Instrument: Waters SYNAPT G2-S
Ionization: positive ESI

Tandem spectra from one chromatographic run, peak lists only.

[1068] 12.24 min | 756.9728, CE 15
[86.0967 12] / [184.0729 100] / [384.2384 10] / [484.7956 11] / [522.5617 9] / [523.9894 31] / [525.3329 20] / [535.6623 9] / [536.6742 10] / [551.7236 16] / [580.3573 14] / [627.6563 15] / [632.7172 15] / [640.7576 13] / [658.7458 11] / [712.4363 12] / [725.7643 14] / [746.3877 16]

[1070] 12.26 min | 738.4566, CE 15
[191.0121 32] / [240.0593 29] / [262.0558 28] / [437.6631 27] / [490.3023 100] / [548.4795 58] / [553.6859 36] / [676.1234 46] / [677.3900 32] / [687.4297 26] / [704.7675 29] / [718.4341 38] / [721.0427 27] / [724.4628 38] / [724.6855 36] / [733.2484 30] / [735.6473 32] / [738.4518 75]

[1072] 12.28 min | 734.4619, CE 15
[289.9313 51] / [396.2362 58] / [455.1782 41] / [510.5149 44] / [568.3598 38] / [582.9740 36] / [610.8597 46] / [641.1553 63] / [653.0726 55] / [661.4104 34] / [665.6236 76] / [665.7321 36] / [668.4122 40] / [709.0340 41] / [720.4462 78] / [722.7397 100] / [725.1807 95] / [732.0841 39]

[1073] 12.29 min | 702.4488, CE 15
[131.0754 100] / [160.9369 99] / [471.7924 94] / [485.7879 69] / [491.3112 57] / [504.2992 64] / [504.3136 78] / [509.5667 83] / [589.3635 60] / [597.1622 54] / [621.7473 97] / [627.3961 59] / [655.9017 85] / [667.1012 84] / [671.8242 59] / [675.0936 82] / [681.0951 79] / [682.3942 65]

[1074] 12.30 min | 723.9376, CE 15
[164.1135 72] / [350.2190 49] / [450.9345 47] / [453.7705 45] / [459.2884 54] / [481.7958 46] / [484.2898 51] / [492.5070 60] / [526.0625 42] / [537.5965 71] / [620.5959 45] / [633.8883 100] / [640.6481 56] / [645.4131 51] / [660.6935 44] / [685.0204 40] / [709.5903 46] / [714.6080 51]

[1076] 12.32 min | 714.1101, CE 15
[68.9330 47] / [399.2247 62] / [457.4224 61] / [476.2894 47] / [485.9693 58] / [578.1149 50] / [613.1788 69] / [618.7831 97] / [676.7785 76] / [683.2240 59] / [693.2760 48] / [693.6480 48] / [697.6728 75] / [699.5573 69] / [703.2374 59] / [706.9224 73] / [707.4274 82] / [709.3235 100]

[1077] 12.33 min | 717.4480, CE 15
[147.8521 48] / [353.2623 53] / [371.8526 56] / [509.9049 73] / [514.3159 76] / [519.9816 53] / [530.0369 100] / [536.3541 58] / [537.8350 49] / [612.7175 67] / [621.1942 53] / [629.8066 51] / [641.0453 48] / [683.1901 56] / [696.7748 54] / [705.9495 52] / [708.9635 56] / [710.1362 56]

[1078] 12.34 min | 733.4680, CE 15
[426.7658 81] / [446.2686 47] / [487.3009 90] / [488.3098 49] / [564.0814 85] / [565.8647 79] / [581.3792 47] / [582.3439 91] / [595.7156 52] / [627.3243 63] / [631.5410 60] / [651.6188 63] / [675.0738 56] / [689.0350 58] / [694.9910 100] / [698.8622 45] / [700.6671 94] / [713.2792 58]

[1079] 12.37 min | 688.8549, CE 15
[255.7932 50] / [411.9184 45] / [463.2853 53] / [486.7994 37] / [510.4963 42] / [512.3059 39] / [542.0157 70] / [542.9331 87] / [563.3518 60] / [574.8579 75] / [582.0327 35] / [633.3771 44] / [636.9836 37] / [661.4124 100] / [662.0485 36] / [667.0692 59] / [675.6750 75] / [679.5732 50]

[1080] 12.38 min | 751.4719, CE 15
[452.2675 35] / [461.2590 41] / [467.8007 41] / [475.2911 50] / [485.7410 36] / [530.9791 37] / [551.5817 59] / [552.5903 44] / [553.5980 38] / [583.9128 34] / [591.7855 35] / [626.7207 54] / [631.5614 36] / [644.3880 40] / [648.1450 44] / [665.9341 41] / [694.6312 100] / [709.4409 54]

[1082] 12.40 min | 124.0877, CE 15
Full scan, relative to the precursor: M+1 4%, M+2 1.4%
[62.9048 17] / [66.0646 17] / [70.0324 24] / [78.0499 34] / [80.9029 13] / [88.1059 23] / [89.0166 13] / [89.9909 16] / [97.1129 27] / [98.0721 24] / [107.0579 56] / [111.1096 13] / [114.0327 17] / [114.8500 38] / [119.0808 22] / [120.1298 20] / [121.9479 23] / [124.0871 100]

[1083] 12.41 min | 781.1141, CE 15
[184.0744 46] / [201.1318 50] / [407.9846 49] / [464.4839 42] / [525.1105 45] / [553.1461 100] / [568.4798 73] / [592.1641 44] / [650.2159 52] / [665.5961 54] / [683.6077 74] / [688.7343 43] / [720.2181 68] / [724.9746 49] / [747.2583 59] / [755.8658 43] / [767.8969 71] / [776.8317 40]

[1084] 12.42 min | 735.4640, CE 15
[441.2733 49] / [490.0486 46] / [503.8130 48] / [509.9588 49] / [574.8561 70] / [585.3804 45] / [592.7021 52] / [599.9367 68] / [606.2606 43] / [618.7722 66] / [690.4377 63] / [694.2686 59] / [702.2815 43] / [712.6896 42] / [728.4715 100] / [733.6125 42] / [733.9234 53] / [735.4548 96]

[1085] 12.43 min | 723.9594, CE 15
[129.0911 48] / [343.6770 38] / [423.7522 45] / [431.2636 49] / [456.2856 43] / [543.3216 32] / [548.1668 100] / [548.3279 34] / [564.5795 53] / [583.0115 42] / [588.5257 36] / [621.9833 88] / [637.0706 39] / [637.4999 32] / [671.0901 36] / [692.6711 62] / [696.3984 34] / [720.4520 40]

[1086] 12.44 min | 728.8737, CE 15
[54.9565 53] / [389.2166 50] / [395.2320 64] / [446.8690 84] / [488.6573 58] / [511.1675 87] / [512.8203 57] / [540.5273 58] / [549.3380 56] / [568.8304 87] / [602.3645 51] / [605.3755 54] / [626.3737 74] / [671.7318 67] / [698.4180 55] / [719.1607 61] / [726.4526 56] / [726.6587 100]

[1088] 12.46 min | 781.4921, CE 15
[184.0720 47] / [202.9636 40] / [232.1167 47] / [376.0425 38] / [442.5052 37] / [448.8533 37] / [523.3127 38] / [709.0078 55] / [715.3683 61] / [739.4256 38] / [743.7112 65] / [750.6973 67] / [752.9254 100] / [769.9150 56] / [769.9768 39] / [773.1203 92] / [779.9353 70] / [781.4985 41]

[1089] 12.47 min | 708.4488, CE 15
[52.9149 100] / [389.2264 71] / [402.0336 50] / [442.6760 63] / [469.9549 52] / [484.5406 57] / [519.1899 69] / [538.9041 63] / [546.1712 79] / [569.9533 64] / [595.1659 51] / [622.8527 62] / [661.6901 60] / [672.4191 51] / [678.3939 56] / [688.1511 55] / [696.2768 55] / [708.4563 73]

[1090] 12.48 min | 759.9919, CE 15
[184.0748 100] / [284.1764 45] / [462.0384 44] / [479.4769 69] / [523.9391 42] / [537.3256 35] / [598.6868 42] / [621.5901 36] / [623.2091 44] / [645.9685 44] / [665.7623 55] / [670.7387 41] / [676.0169 51] / [684.0186 51] / [695.0778 40] / [728.4574 42] / [751.1347 49] / [758.4853 40]

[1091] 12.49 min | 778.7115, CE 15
[388.7355 30] / [428.4667 42] / [564.6902 43] / [565.8661 33] / [598.4875 33] / [600.1186 61] / [611.3397 30] / [673.6282 56] / [677.0059 33] / [694.2686 65] / [696.4480 37] / [706.2402 51] / [710.4351 40] / [747.4713 100] / [753.4786 53] / [754.9669 44] / [774.1719 52] / [778.7042 48]

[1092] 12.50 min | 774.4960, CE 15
[184.0737 57] / [216.8394 53] / [396.7316 54] / [401.2512 65] / [450.7739 80] / [485.2996 85] / [508.9881 76] / [532.9969 58] / [544.3165 65] / [571.6135 53] / [581.7532 62] / [612.8808 68] / [677.0819 57] / [738.5923 55] / [745.4489 67] / [747.3179 100] / [748.7935 69] / [754.0544 80]

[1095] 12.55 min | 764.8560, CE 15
[221.1377 46] / [284.8066 82] / [422.7813 60] / [480.2964 98] / [582.0118 52] / [597.2319 69] / [607.7191 47] / [637.3766 47] / [674.4289 52] / [677.2766 75] / [691.9324 84] / [693.4425 93] / [721.3160 60] / [737.1984 48] / [738.4587 63] / [742.2211 100] / [755.6173 47] / [757.8463 58]

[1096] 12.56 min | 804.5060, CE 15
[62.9760 67] / [218.8391 52] / [337.2123 60] / [456.2858 100] / [459.7812 64] / [517.4297 64] / [586.6934 56] / [603.6207 98] / [632.1566 52] / [633.1268 61] / [641.5493 77] / [689.7583 97] / [696.4095 72] / [720.4534 58] / [738.6528 76] / [742.0814 62] / [746.8192 46] / [804.5120 72]

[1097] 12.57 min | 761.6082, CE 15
[382.7281 77] / [505.3057 56] / [529.3303 58] / [529.5355 48] / [547.6744 48] / [549.5732 92] / [597.7055 57] / [598.6318 68] / [598.8522 56] / [632.0665 71] / [662.6453 44] / [663.2412 64] / [697.4567 47] / [700.9097 64] / [718.7858 81] / [748.7944 100] / [756.5703 52] / [757.6718 63]

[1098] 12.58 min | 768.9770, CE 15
[432.9499 57] / [439.2849 62] / [456.2630 81] / [479.2987 51] / [592.9612 61] / [601.3622 100] / [602.1255 50] / [603.3792 49] / [686.6279 54] / [700.4467 50] / [709.4473 78] / [710.8616 66] / [720.1208 53] / [741.1470 58] / [750.1112 73] / [755.6940 57] / [759.0682 81] / [759.1473 51]

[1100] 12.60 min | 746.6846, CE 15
[177.1119 37] / [227.1256 31] / [311.8223 34] / [403.4442 40] / [418.2467 73] / [455.8185 45] / [477.7190 36] / [559.8935 42] / [581.6470 49] / [606.4227 32] / [656.6070 40] / [693.7022 39] / [714.2778 57] / [727.8694 50] / [731.6671 100] / [732.0124 56] / [732.6630 57] / [740.0108 34]

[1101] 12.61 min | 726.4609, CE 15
[338.8757 80] / [352.8867 84] / [359.7321 82] / [584.8519 100] / [609.9858 66] / [611.9895 71] / [620.3539 71] / [623.9026 100] / [629.8876 64] / [650.4182 69] / [661.6676 74] / [668.4097 70] / [681.4233 86] / [703.7827 85] / [715.1043 83] / [719.0431 64] / [719.7647 84] / [726.4529 68]

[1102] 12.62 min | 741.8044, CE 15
[285.0829 47] / [360.2116 57] / [431.9309 50] / [460.2790 51] / [471.1097 54] / [486.0554 59] / [523.3079 57] / [596.8623 67] / [603.0464 100] / [609.8801 56] / [619.8986 52] / [637.3936 53] / [644.1437 50] / [656.0641 66] / [656.4088 68] / [688.4328 62] / [717.9775 74] / [733.4500 71]

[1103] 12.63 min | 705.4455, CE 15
[89.0611 67] / [436.2652 61] / [444.2903 53] / [447.8517 51] / [466.2829 47] / [474.9619 43] / [494.7963 46] / [513.3193 68] / [518.9810 54] / [540.6517 51] / [549.8321 43] / [671.4093 57] / [678.1302 47] / [678.5880 100] / [681.7408 51] / [684.7525 87] / [689.2722 54] / [692.4154 98]

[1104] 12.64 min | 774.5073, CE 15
[393.7669 26] / [459.9551 32] / [465.9736 28] / [536.3083 33] / [636.4229 27] / [646.1973 38] / [651.0261 27] / [659.4139 27] / [671.5726 27] / [714.9711 35] / [727.4604 72] / [738.7788 28] / [742.2811 100] / [749.7578 26] / [757.7039 55] / [766.6788 53] / [768.8781 43] / [770.8297 27]

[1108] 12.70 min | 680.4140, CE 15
[313.9571 42] / [396.7296 40] / [400.8121 45] / [407.2256 35] / [423.2596 34] / [468.2952 44] / [480.3174 100] / [480.4934 39] / [506.3014 44] / [519.0728 45] / [588.0230 62] / [591.0473 47] / [591.9647 70] / [606.6266 40] / [607.8730 36] / [611.7114 37] / [616.1885 52] / [662.3864 54]

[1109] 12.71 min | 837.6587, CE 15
[188.1406 47] / [288.8556 39] / [345.2076 68] / [374.2175 36] / [427.2574 59] / [449.4934 72] / [453.2860 43] / [564.3489 40] / [592.1783 53] / [598.3683 33] / [661.3965 66] / [664.4240 42] / [673.1677 100] / [704.4322 50] / [755.4302 52] / [772.4947 46] / [794.2337 40] / [832.1597 40]

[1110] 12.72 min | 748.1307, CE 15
[213.1102 51] / [471.7912 96] / [536.5767 53] / [585.3704 74] / [611.7881 53] / [622.9521 71] / [639.7957 55] / [656.3969 42] / [663.2192 48] / [669.4029 52] / [683.9879 45] / [688.4272 42] / [695.6169 98] / [706.0978 62] / [710.7843 81] / [711.3121 100] / [728.5573 46] / [739.7020 92]

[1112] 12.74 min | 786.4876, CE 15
[250.2087 52] / [512.3108 56] / [553.0812 48] / [569.3392 49] / [612.0558 80] / [651.4061 75] / [694.2661 100] / [728.2698 53] / [738.2715 50] / [745.7077 61] / [756.3695 94] / [760.3729 60] / [760.7286 59] / [762.9124 95] / [766.2203 68] / [770.9160 51] / [778.3431 51] / [782.8863 55]

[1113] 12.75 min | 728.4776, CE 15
[289.3318 54] / [373.8893 53] / [536.3458 35] / [536.9890 43] / [558.1036 37] / [567.3372 30] / [568.5443 36] / [580.7526 100] / [600.3765 34] / [642.1124 41] / [653.9086 36] / [658.3957 34] / [662.8362 49] / [688.0957 36] / [694.9310 36] / [710.3344 33] / [711.4498 34] / [718.0502 55]

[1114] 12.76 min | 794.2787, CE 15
[89.0602 32] / [415.7195 34] / [430.8413 47] / [457.0442 100] / [491.1236 44] / [540.3312 59] / [548.3381 41] / [552.7112 35] / [580.5505 32] / [608.7916 43] / [627.3948 51] / [637.3405 35] / [656.9124 32] / [725.9601 33] / [727.2117 33] / [745.9733 43] / [776.3109 42] / [781.6760 51]

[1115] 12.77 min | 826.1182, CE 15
[225.1300 44] / [258.8938 43] / [453.7756 49] / [469.5721 57] / [482.3101 63] / [506.3022 56] / [557.3524 85] / [574.3608 55] / [626.7053 43] / [639.2368 79] / [652.4061 49] / [706.0828 62] / [716.8564 59] / [723.2969 100] / [754.4758 49] / [811.7177 55] / [812.9930 79] / [822.0052 49]

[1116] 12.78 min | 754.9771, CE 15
[412.7557 55] / [418.3084 100] / [427.4045 61] / [508.0702 61] / [525.7992 54] / [527.1395 77] / [544.0842 69] / [612.1205 75] / [635.4249 64] / [636.7319 52] / [664.2851 72] / [700.4353 91] / [708.8482 81] / [713.4578 61] / [731.4517 52] / [732.0302 91] / [747.4685 63] / [752.8790 61]

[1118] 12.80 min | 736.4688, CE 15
[353.8876 43] / [424.5072 53] / [530.5680 33] / [543.7200 100] / [553.1684 45] / [582.0137 33] / [589.6445 34] / [638.4119 43] / [650.0676 38] / [702.2611 46] / [704.4785 37] / [708.3182 61] / [710.4249 40] / [717.8000 84] / [718.7820 35] / [729.1093 34] / [730.1625 68] / [730.4559 48]

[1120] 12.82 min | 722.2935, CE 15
[164.1096 63] / [368.9743 48] / [387.2466 53] / [434.9440 48] / [445.2677 42] / [450.2760 50] / [526.1622 40] / [617.3605 46] / [620.3848 76] / [626.7094 73] / [638.4035 45] / [644.4255 58] / [676.7573 48] / [679.9315 46] / [695.7653 47] / [701.7532 100] / [707.5116 40] / [714.2216 85]

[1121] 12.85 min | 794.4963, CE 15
[177.1142 66] / [398.0345 73] / [408.4440 100] / [474.2717 76] / [486.8093 85] / [493.0253 71] / [507.9151 82] / [511.6160 66] / [633.3809 89] / [675.1703 62] / [691.7112 77] / [693.4155 60] / [702.5715 65] / [702.5947 98] / [732.4294 60] / [734.4440 62] / [769.9556 77] / [770.1673 73]

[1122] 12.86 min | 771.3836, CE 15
[200.1006 55] / [320.7169 36] / [479.9715 37] / [533.8230 54] / [534.6398 39] / [535.5416 36] / [541.5004 32] / [557.8420 37] / [559.3849 34] / [562.5606 100] / [571.3774 30] / [621.3887 36] / [633.6526 42] / [684.3879 30] / [688.9263 37] / [719.4413 34] / [760.7009 43] / [769.7390 63]

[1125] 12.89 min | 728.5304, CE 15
[172.1095 75] / [191.1280 73] / [202.0318 68] / [432.2557 74] / [447.9390 60] / [515.3129 72] / [542.6710 61] / [577.8539 81] / [579.5350 64] / [581.0686 63] / [597.9448 71] / [606.5671 66] / [610.1740 92] / [634.0326 64] / [657.7424 77] / [669.9319 100] / [692.7064 86] / [725.0473 86]

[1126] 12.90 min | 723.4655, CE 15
[468.0456 47] / [504.1509 35] / [511.8090 38] / [512.1357 75] / [516.9206 100] / [531.1249 53] / [560.3309 37] / [614.3645 38] / [615.5638 52] / [687.7451 43] / [691.7304 63] / [699.2963 52] / [699.7620 37] / [700.7644 47] / [704.1031 70] / [711.0549 41] / [716.9473 50] / [723.4596 50]

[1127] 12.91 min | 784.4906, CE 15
[184.0743 54] / [356.9617 55] / [530.6480 43] / [563.3363 45] / [582.0060 36] / [587.8843 74] / [635.8417 46] / [638.2070 36] / [644.1259 38] / [651.1578 46] / [653.6738 88] / [691.0295 50] / [706.6789 45] / [709.1155 50] / [714.6525 45] / [716.0931 38] / [760.4547 100] / [784.4897 52]

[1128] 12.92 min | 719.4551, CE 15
[152.8780 58] / [281.1807 50] / [346.0597 53] / [388.2261 58] / [392.0512 80] / [400.4332 55] / [417.2394 75] / [418.2525 58] / [453.7797 84] / [461.3301 49] / [496.3011 62] / [498.3584 100] / [656.4269 64] / [679.4393 59] / [683.7747 70] / [687.4094 90] / [705.1427 70] / [713.6650 86]

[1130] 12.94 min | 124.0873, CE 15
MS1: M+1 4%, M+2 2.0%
[52.0802 66] / [65.9531 57] / [69.9962 100] / [72.9298 66] / [73.8830 77] / [87.0332 40] / [94.0637 60] / [94.1144 43] / [102.1213 77] / [104.9187 80] / [110.9715 54] / [111.0617 94] / [117.0848 46] / [124.0855 89]

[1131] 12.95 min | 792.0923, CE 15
[438.4363 46] / [438.5263 85] / [447.8604 54] / [520.0861 91] / [531.7194 46] / [559.5961 58] / [591.3657 58] / [642.7231 100] / [647.4017 80] / [665.3905 65] / [698.1121 81] / [706.1071 65] / [737.7392 59] / [775.1866 52] / [779.7150 62] / [783.2691 47] / [784.3536 85] / [788.1481 47]

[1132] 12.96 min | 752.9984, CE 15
[267.1735 50] / [466.8108 37] / [530.5811 58] / [540.8359 35] / [553.5797 53] / [642.0423 37] / [654.2355 47] / [668.8279 40] / [688.1061 59] / [700.2077 50] / [720.2515 35] / [729.5632 47] / [733.7341 49] / [735.7587 71] / [736.4838 91] / [741.7299 44] / [744.3270 100] / [747.2206 53]

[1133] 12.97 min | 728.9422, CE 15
[133.0858 46] / [304.9701 45] / [472.2855 42] / [512.3081 49] / [571.0915 51] / [601.4629 93] / [624.1739 56] / [640.0764 47] / [649.5517 62] / [669.6609 54] / [670.1966 100] / [672.7361 78] / [673.1952 67] / [679.4253 49] / [683.0349 44] / [714.7819 37] / [718.2728 87] / [725.4611 50]

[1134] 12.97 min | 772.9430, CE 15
[94.0686 47] / [101.0982 50] / [184.0695 60] / [488.9743 100] / [499.3081 50] / [539.9473 48] / [544.9899 98] / [548.3214 60] / [550.8226 48] / [562.0293 47] / [592.3562 52] / [603.8705 57] / [662.4189 48] / [686.4689 47] / [696.7434 97] / [734.7007 85] / [755.5716 63] / [768.4800 48]

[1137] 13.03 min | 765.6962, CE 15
[532.8950 43] / [556.3275 63] / [576.3318 57] / [585.5233 41] / [587.9153 43] / [595.1179 50] / [599.6153 93] / [603.5421 51] / [647.9904 67] / [660.6220 47] / [665.2184 54] / [696.0083 99] / [722.5031 49] / [730.8184 41] / [738.4688 49] / [748.1339 93] / [750.7021 100] / [756.4647 97]

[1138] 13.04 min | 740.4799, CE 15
[149.1375 43] / [158.0967 73] / [369.2669 62] / [526.8169 55] / [536.3369 45] / [560.6846 77] / [562.9468 77] / [567.3603 98] / [601.8763 51] / [622.0540 59] / [624.3723 92] / [643.1403 61] / [677.2100 53] / [685.8543 44] / [709.8430 52] / [710.2548 47] / [716.0989 49] / [719.1096 100]

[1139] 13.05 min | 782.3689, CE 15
[184.0725 85] / [367.2192 31] / [449.7749 73] / [549.3370 28] / [564.3514 100] / [568.4503 64] / [593.8598 28] / [607.3792 30] / [660.7257 69] / [682.6755 38] / [713.9643 40] / [716.2493 36] / [721.1845 31] / [721.4939 26] / [723.4807 30] / [733.1956 44] / [770.4733 47] / [776.2971 31]

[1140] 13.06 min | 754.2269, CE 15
[184.0765 81] / [361.2188 41] / [519.7222 45] / [529.9961 41] / [602.3823 41] / [606.9661 53] / [620.8913 36] / [639.4861 45] / [661.4133 43] / [662.0673 37] / [685.4199 39] / [719.7766 37] / [723.9475 39] / [730.6296 37] / [732.0519 37] / [745.4593 50] / [746.2668 100] / [746.9988 93]

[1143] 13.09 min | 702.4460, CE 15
[147.1058 43] / [175.1316 52] / [365.2443 47] / [423.4770 53] / [493.9720 84] / [543.1309 100] / [565.7191 69] / [576.3840 59] / [595.8600 51] / [602.3596 47] / [632.4315 45] / [632.8876 51] / [645.0110 77] / [656.1335 56] / [678.3218 51] / [684.9064 52] / [688.5560 97] / [690.5827 57]

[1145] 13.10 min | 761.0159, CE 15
[184.0735 100] / [368.2106 12] / [422.6582 13] / [425.9239 14] / [509.3077 14] / [642.8187 14] / [643.4075 31] / [644.3923 14] / [647.9027 21] / [661.9022 18] / [663.4236 14] / [691.4352 17] / [697.8984 16] / [739.4622 12] / [742.7858 14] / [749.2682 22] / [751.6386 21] / [757.1420 15]

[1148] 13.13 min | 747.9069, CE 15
[67.0086 43] / [70.0968 50] / [89.9946 49] / [522.8610 43] / [567.5767 57] / [568.1702 74] / [611.1726 42] / [615.2338 100] / [664.7346 77] / [714.2698 83] / [730.4402 61] / [737.1265 54] / [740.4168 78] / [740.7182 86] / [741.5894 43] / [741.8433 46] / [744.6085 43] / [744.7846 44]

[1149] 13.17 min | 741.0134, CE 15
[267.8313 28] / [291.8485 32] / [453.5225 40] / [510.3143 32] / [541.3123 28] / [548.1475 44] / [549.0045 24] / [553.6780 31] / [562.0249 24] / [590.0883 25] / [613.6387 32] / [637.1406 39] / [651.3538 37] / [698.6536 70] / [706.1064 66] / [723.7513 61] / [733.9044 100] / [736.9675 29]

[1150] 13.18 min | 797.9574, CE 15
[193.1268 64] / [213.0142 38] / [286.1527 40] / [391.7380 42] / [403.2623 35] / [577.5526 76] / [589.7377 43] / [612.3885 31] / [654.4131 39] / [672.9037 100] / [675.4179 46] / [676.0988 44] / [704.9191 31] / [736.7979 40] / [739.4477 51] / [740.4688 55] / [769.3329 62] / [789.3080 78]

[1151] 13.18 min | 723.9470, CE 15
[271.1580 85] / [281.1847 60] / [312.1918 73] / [354.2032 49] / [415.9293 51] / [426.2709 49] / [496.7341 100] / [523.9728 57] / [526.3457 53] / [534.6519 49] / [540.5242 53] / [562.9467 84] / [567.3473 61] / [591.3870 52] / [599.5015 49] / [642.4073 48] / [654.6521 49] / [690.7604 69]

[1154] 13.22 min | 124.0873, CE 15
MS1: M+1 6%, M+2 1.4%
[50.9947 23] / [51.9319 36] / [56.8902 48] / [63.0265 31] / [69.0581 26] / [79.9676 20] / [81.8802 31] / [83.0608 28] / [83.9601 19] / [85.8977 31] / [86.8926 57] / [89.9950 29] / [92.9582 20] / [100.9455 36] / [102.1417 31] / [103.0399 24] / [117.0954 41] / [124.0898 100]

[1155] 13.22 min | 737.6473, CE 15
[507.4891 100] / [527.8243 45] / [563.3304 46] / [627.2425 48] / [657.2188 62] / [692.2228 87] / [694.2059 72] / [697.2759 56] / [701.2441 47] / [710.9558 51] / [713.8548 94] / [715.4529 76] / [719.1199 85] / [727.8950 51] / [730.0164 70] / [732.4500 99] / [733.2584 54] / [736.0442 49]

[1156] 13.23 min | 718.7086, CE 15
[510.2656 55] / [527.3306 75] / [636.8903 51] / [683.7741 59] / [684.0075 100] / [698.0946 96] / [698.1840 74] / [704.1379 89] / [706.4229 64] / [707.5516 80] / [708.3299 53] / [710.2056 48] / [710.3054 99] / [710.7819 48] / [711.3940 47] / [712.4415 56] / [712.6830 76] / [715.8063 72]

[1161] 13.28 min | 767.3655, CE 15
[575.4976 60] / [623.3726 55] / [639.6769 66] / [645.4803 70] / [692.9812 68] / [710.8273 55] / [716.9366 81] / [721.1605 100] / [724.8676 64] / [730.8410 68] / [732.4706 61] / [737.2618 68] / [744.7213 53] / [751.4608 80] / [752.0255 81] / [756.7631 55] / [756.9857 70] / [761.7659 62]

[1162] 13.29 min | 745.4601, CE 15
[509.1771 42] / [527.3073 30] / [580.3729 64] / [663.4099 30] / [692.9261 32] / [700.6494 26] / [701.2568 28] / [701.9747 40] / [720.3217 26] / [727.7314 27] / [728.7601 31] / [730.0992 41] / [730.4521 43] / [732.8525 34] / [736.0908 100] / [736.4644 31] / [736.4836 39] / [738.6700 71]

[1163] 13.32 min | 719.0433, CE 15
[106.9506 47] / [242.9236 72] / [242.9286 46] / [506.0486 42] / [512.8138 43] / [616.8699 41] / [632.4103 50] / [639.6205 40] / [692.3364 66] / [697.4394 42] / [701.2744 55] / [702.5952 57] / [702.6740 67] / [709.3080 64] / [710.5569 90] / [711.1043 100] / [713.1989 51] / [716.6445 52]

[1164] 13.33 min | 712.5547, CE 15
[597.0394 35] / [622.6732 35] / [678.0853 60] / [695.0311 33] / [696.2229 34] / [696.5629 32] / [697.2379 31] / [697.3300 39] / [700.6250 33] / [701.4280 82] / [702.5334 43] / [703.4435 100] / [704.7804 48] / [705.3356 40] / [705.7610 42] / [707.7618 37] / [707.9989 33] / [710.9463 45]

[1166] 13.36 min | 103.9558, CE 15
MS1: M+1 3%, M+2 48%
[50.9643 100] / [51.0595 33] / [54.0658 43] / [55.0716 45] / [56.0736 52] / [57.0228 100] / [57.8966 91] / [67.0548 35] / [74.8770 82] / [76.9021 36] / [83.0931 58] / [86.0988 49] / [87.8783 35] / [87.9644 34] / [90.0256 56] / [96.1263 69] / [99.1355 43] / [100.8580 38]

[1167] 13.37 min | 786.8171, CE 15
[106.9504 18] / [184.0746 100] / [242.9268 17] / [378.9056 14] / [738.4130 13] / [753.4747 17] / [756.1385 16] / [756.4561 12] / [761.4802 12] / [763.7872 13] / [765.8273 12] / [771.3652 17] / [773.7079 15] / [777.2023 12] / [779.0376 22] / [779.8885 15] / [780.9725 21] / [782.1437 14]

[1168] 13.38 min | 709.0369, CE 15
[397.7460 33] / [477.5556 32] / [682.3113 36] / [684.0228 36] / [688.7233 54] / [694.5734 35] / [697.2404 35] / [699.2918 57] / [699.6955 35] / [700.1404 31] / [700.5800 34] / [701.8011 34] / [702.8729 29] / [703.6441 32] / [704.4235 41] / [705.8483 100] / [707.4252 35] / [709.0397 65]

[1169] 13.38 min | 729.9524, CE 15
[532.6315 51] / [686.7683 36] / [698.8400 36] / [701.0786 49] / [712.5694 46] / [716.4029 43] / [716.5172 37] / [720.7826 36] / [721.4303 46] / [722.2678 37] / [723.4518 36] / [723.6634 65] / [723.7281 45] / [723.8482 50] / [723.9581 100] / [725.3397 43] / [728.2956 55] / [729.9473 74]

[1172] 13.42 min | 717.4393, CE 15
[90.9776 38] / [106.9511 50] / [158.9635 37] / [174.9378 44] / [242.9251 100] / [582.3388 41] / [678.8381 34] / [688.4327 36] / [694.4429 50] / [701.7073 46] / [711.0332 36] / [711.5384 51] / [711.8709 33] / [712.1198 44] / [713.2552 35] / [713.4419 37] / [713.5553 48] / [717.4468 97]

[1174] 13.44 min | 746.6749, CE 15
[184.0737 100] / [723.9542 27] / [724.1084 33] / [728.4511 64] / [731.6997 45] / [732.8766 29] / [733.6305 32] / [738.7050 37] / [739.8833 31] / [740.4427 28] / [740.4606 42] / [741.2365 30] / [741.4578 43] / [741.7832 30] / [742.6141 36] / [742.6649 28] / [743.7912 27] / [745.1283 36]

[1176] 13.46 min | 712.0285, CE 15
[89.0593 100] / [133.0864 71] / [134.0910 50] / [177.1115 55] / [213.1087 52] / [465.4696 53] / [517.5928 63] / [537.3281 63] / [570.3402 56] / [603.2286 51] / [677.2995 58] / [680.4340 50] / [681.4062 52] / [687.4261 64] / [693.6083 53] / [695.4349 69] / [709.0978 56] / [710.4372 99]
